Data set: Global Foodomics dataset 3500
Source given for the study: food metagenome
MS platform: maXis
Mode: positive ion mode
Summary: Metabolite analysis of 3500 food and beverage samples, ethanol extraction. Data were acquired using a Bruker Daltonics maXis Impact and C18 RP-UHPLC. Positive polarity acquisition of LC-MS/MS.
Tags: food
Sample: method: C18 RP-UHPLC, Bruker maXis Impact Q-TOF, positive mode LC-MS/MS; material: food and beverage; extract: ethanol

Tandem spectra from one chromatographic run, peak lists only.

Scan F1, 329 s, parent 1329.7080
227.1029		44
326.1711		33
365.2169		13
453.2437		12
455.2648		13
475.2220		100
476.2254		22
583.3275		59
584.3260		20
638.3503		20
1032.6031		25
1033.6173		16
1057.5334		51
1058.5376		31

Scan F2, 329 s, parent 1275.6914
227.1028		38
326.1719		33
340.1622		13
455.2660		13
475.2220		100
476.2254		22
537.3040		11
583.3235		68
584.3267		20
638.3527		28
1032.6083		26
1033.6105		15
1057.5371		41
1058.5424		21

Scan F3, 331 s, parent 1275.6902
199.1076		12
227.1026		45
326.1722		37
340.1624		12
455.2655		14
475.2221		100
476.2250		28
583.3239		67
584.3273		22
638.3499		25
1032.6116		23
1033.6094		13
1057.5381		38
1058.5485		19

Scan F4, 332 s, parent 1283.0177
227.1037		34
326.1715		36
340.1628		17
360.1877		15
409.2469		15
475.2242		100
476.2271		24
583.3221		36
584.3220		16
638.3494		16
871.4722		14
1056.0675		29
1056.5691		34
1057.5425		33

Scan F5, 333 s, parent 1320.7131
227.1031		39
326.1708		37
340.1615		22
475.2229		100
476.2257		26
583.3237		33
584.3250		16
620.3431		15
638.3519		17
1056.0693		25
1056.5670		27
1057.0658		17
1057.5411		35
1058.5411		19

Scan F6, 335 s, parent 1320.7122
213.1605		13
227.1026		29
326.1713		39
340.1617		25
453.2442		12
475.2212		100
476.2235		19
583.3276		30
620.3428		12
1032.6078		17
1056.0601		20
1056.5649		18
1057.5457		25
1058.5433		15

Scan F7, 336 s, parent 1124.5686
217.1344		12
227.1029		23
245.1316		12
319.1652		28
326.1734		38
390.2020		38
471.2234		24
487.2527		15
491.2509		100
492.2547		33
570.2908		26
735.3725		79
736.3714		44
806.4094		15

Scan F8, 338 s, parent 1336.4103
227.1045		51
296.1945		16
326.1710		48
455.2638		16
457.2676		100
458.2664		24
475.2166		16
583.3235		86
584.3270		26
638.3426		29
707.3760		16
1032.6199		28
1039.5872		39
1040.5905		25

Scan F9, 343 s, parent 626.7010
129.1024		7
136.0753		9
394.9676		5
415.9727		5
416.9784		4
477.9903		5
540.0098		5
541.0093		15
542.0111		11
559.0150		5
622.0336		6
623.0329		100
624.0314		99
625.0360		12

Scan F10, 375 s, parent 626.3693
393.9737		2
394.9732		2
477.9912		2
478.9932		5
540.0079		4
541.0075		11
542.0142		2
559.0210		4
622.0265		4
623.0315		100
624.0333		28

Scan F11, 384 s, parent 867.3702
135.0035		2
437.1931		5
453.1682		100
454.1708		30
455.1687		10
456.1691		3

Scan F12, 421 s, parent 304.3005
91.0541		100
92.0575		6
212.2375		91
213.2399		12
304.3019		69

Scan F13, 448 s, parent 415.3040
289.1774		8
415.3037		100

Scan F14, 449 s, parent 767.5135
516.3361		1
767.5129		100

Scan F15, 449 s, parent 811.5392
184.0749		3
193.0813		2
811.5375		100

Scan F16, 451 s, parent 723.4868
723.4861		100

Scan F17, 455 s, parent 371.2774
123.0792		1
124.0858		1
266.9999		1
283.1973		1
283.2627		19
284.2678		3
310.3109		1
371.2776		100

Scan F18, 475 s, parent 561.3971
137.0580		5
561.3967		100

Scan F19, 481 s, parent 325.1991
81.0702		6
184.2074		10
186.2215		100
187.2258		22
269.1374		5
310.3098		7
325.1983		85

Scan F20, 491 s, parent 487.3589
263.0473		5
319.1065		23
320.1122		5
375.1710		29
431.2345		4
487.3601		100

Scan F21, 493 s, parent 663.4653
135.0045		4
136.0624		15
184.0726		14
311.2901		4
661.4343		4
663.4631		100

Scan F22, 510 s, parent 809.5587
184.0707		16
362.9328		6
809.5611		100

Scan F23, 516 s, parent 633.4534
184.0735		13
495.4105		6
496.3996		2
633.4539		100

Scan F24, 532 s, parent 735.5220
135.0061		3
184.0717		15
735.5221		100

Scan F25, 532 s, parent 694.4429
133.0862		4
184.0737		7
691.4921		28
692.4995		9
694.4489		100

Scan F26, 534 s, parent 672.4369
184.0737		7
414.2943		5
487.4149		4
610.4233		5
672.4382		100

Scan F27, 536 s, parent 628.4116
89.0590		2
123.0407		3
277.1403		2
480.9873		2
625.0347		8
628.4093		100

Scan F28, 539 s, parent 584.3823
89.0595		2
558.0132		2
584.3819		100

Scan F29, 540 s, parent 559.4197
128.9542		7
133.0863		11
144.0765		6
149.1335		5
559.4200		100

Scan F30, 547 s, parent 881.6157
881.6155		100

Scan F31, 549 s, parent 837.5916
184.0725		7
651.5271		4
655.5609		4
778.6126		4
837.5919		100

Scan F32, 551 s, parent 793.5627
184.0713		14
605.5479		14
606.5599		7
791.5513		5
793.5649		100

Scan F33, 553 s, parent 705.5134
184.0735		36
339.2905		4
705.5141		100

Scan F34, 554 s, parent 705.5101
184.0730		47
703.4894		4
705.5123		100

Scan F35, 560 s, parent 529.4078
256.2623		4
283.2606		5
529.4075		100

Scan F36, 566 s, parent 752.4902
89.0587		4
184.0720		13
749.5057		4
752.4916		100

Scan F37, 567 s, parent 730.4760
184.0735		23
730.4778		100

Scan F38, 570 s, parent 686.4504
97.1022		1
133.0818		1
166.0906		1
184.0729		8
184.8873		1
423.3127		1
438.2928		1
683.4234		1
684.4539		1
686.4489		100

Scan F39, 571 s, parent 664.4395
136.0607		2
184.0755		6
185.0773		2
311.2964		6
312.2989		3
661.4601		2
662.5047		1
664.4393		100

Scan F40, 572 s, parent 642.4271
89.0590		1
123.0424		1
133.0845		1
255.1233		1
283.2599		2
284.2654		2
311.2956		1
312.3002		1
639.3376		1
642.4252		100

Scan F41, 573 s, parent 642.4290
121.0157		1
123.0414		2
137.0095		1
137.0583		2
153.0050		1
181.0841		2
184.0719		1
283.2656		3
284.2725		1
325.1633		1
341.1592		1
391.2945		1
639.3238		2
642.4279		100

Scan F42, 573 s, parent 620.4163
289.9454		6
331.9581		11
351.9613		7
393.9737		24
413.9797		16
415.9745		11
455.9902		19
457.9862		5
475.9976		25
477.9930		38
540.0099		100
541.0123		11
558.0209		34
620.4155		66

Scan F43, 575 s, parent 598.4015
89.0611		1
123.0433		1
144.0782		1
166.0919		1
181.0879		1
193.0856		1
221.1153		1
223.0905		1
253.1490		1
333.1914		1
423.3113		1
595.3807		1
598.4013		100

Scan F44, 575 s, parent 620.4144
289.9440		7
331.9568		10
351.9617		8
353.9578		5
393.9749		22
413.9810		13
415.9759		12
455.9899		19
457.9846		7
475.9977		20
477.9934		37
540.0094		100
541.0135		14
558.0219		29

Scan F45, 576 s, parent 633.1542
73.0470		3
223.0634		4
224.0661		3
267.0017		2
285.0152		5
299.0642		4
301.0639		4
355.0735		6
356.0738		5
357.0725		14
373.1037		3
598.4033		2
598.9017		2
633.1540		100

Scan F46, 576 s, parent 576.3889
89.0599		1
97.1026		1
133.0867		2
144.0790		1
177.1127		1
184.8885		1
188.1020		1
237.1118		1
513.4241		1
573.4134		1
574.4455		1
576.3874		100

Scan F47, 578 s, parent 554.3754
298.3489		2
550.6335		8
551.6351		90
552.6404		17
554.3741		100

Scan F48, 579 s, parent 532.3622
89.0582		2
90.9786		1
97.0651		1
144.0775		1
177.1113		1
184.8917		1
205.0813		1
277.1462		1
429.2897		1
529.3880		1
529.4276		3
530.3967		1
532.3617		100

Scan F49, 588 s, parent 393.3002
121.0294		5
149.0244		100
150.0279		17
335.1399		4
335.1856		4
393.3009		19

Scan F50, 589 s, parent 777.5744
184.0739		16
242.8477		2
265.9882		2
266.9915		4
284.0007		8
284.8206		2
474.4747		2
492.4776		2
493.4751		3
775.5620		2
777.5735		100

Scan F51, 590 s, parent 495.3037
97.1030		5
123.0423		5
166.1291		5
184.8960		7
209.0717		4
230.2495		5
495.3026		100

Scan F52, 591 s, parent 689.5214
184.0747		18
185.0788		2
284.8265		2
285.8115		1
687.3900		2
687.4507		2
687.4984		2
689.5219		100

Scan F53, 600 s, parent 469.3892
162.9076		13
181.0863		9
184.8853		6
281.1300		8
284.8187		8
466.5364		13
467.2554		10
467.5367		7
469.3884		100

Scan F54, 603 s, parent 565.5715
137.0594		12
184.8895		12
281.2956		9
282.2817		97
283.2807		15
299.3061		15
309.3302		16
310.3142		100
311.3158		22
312.3302		8
327.3409		23
328.3453		7
563.3832		18
563.4222		14

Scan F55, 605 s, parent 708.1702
184.0773		2
223.0647		2
225.0669		4
299.0717		2
301.0690		2
355.0736		2
356.0766		2
357.0671		6
358.0692		3
361.0266		3
362.0284		2
705.5410		2
705.7196		2
708.1729		100

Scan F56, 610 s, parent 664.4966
136.0635		12
184.0743		100
184.8903		4
185.0750		5
197.0767		4
311.2976		29
312.2955		6
359.0258		5
439.1987		6
495.2790		16
521.4569		15
522.4635		9
661.5040		8
662.4523		7

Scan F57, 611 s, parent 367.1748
123.0398		28
179.1052		24
181.0823		54
184.8858		36
284.2958		100
285.3015		32
365.1583		29

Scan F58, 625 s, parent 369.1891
123.0420		100
179.0659		44
179.1064		40
181.0841		42
223.1003		65

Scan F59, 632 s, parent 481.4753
123.0424		10
195.0998		5
225.2336		13
226.2178		92
227.2213		10
243.2444		25
244.2479		4
254.2479		5
281.2953		11
282.2806		100
283.2842		22
299.3068		11
479.2351		5
479.2608		7

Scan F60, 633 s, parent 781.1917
223.0655		8
281.0515		5
299.0635		7
300.0656		4
301.0607		5
355.0730		18
356.0707		15
357.0690		14
358.0723		7
359.0293		7
371.1014		6
373.0998		5
431.0911		4
781.1918		100
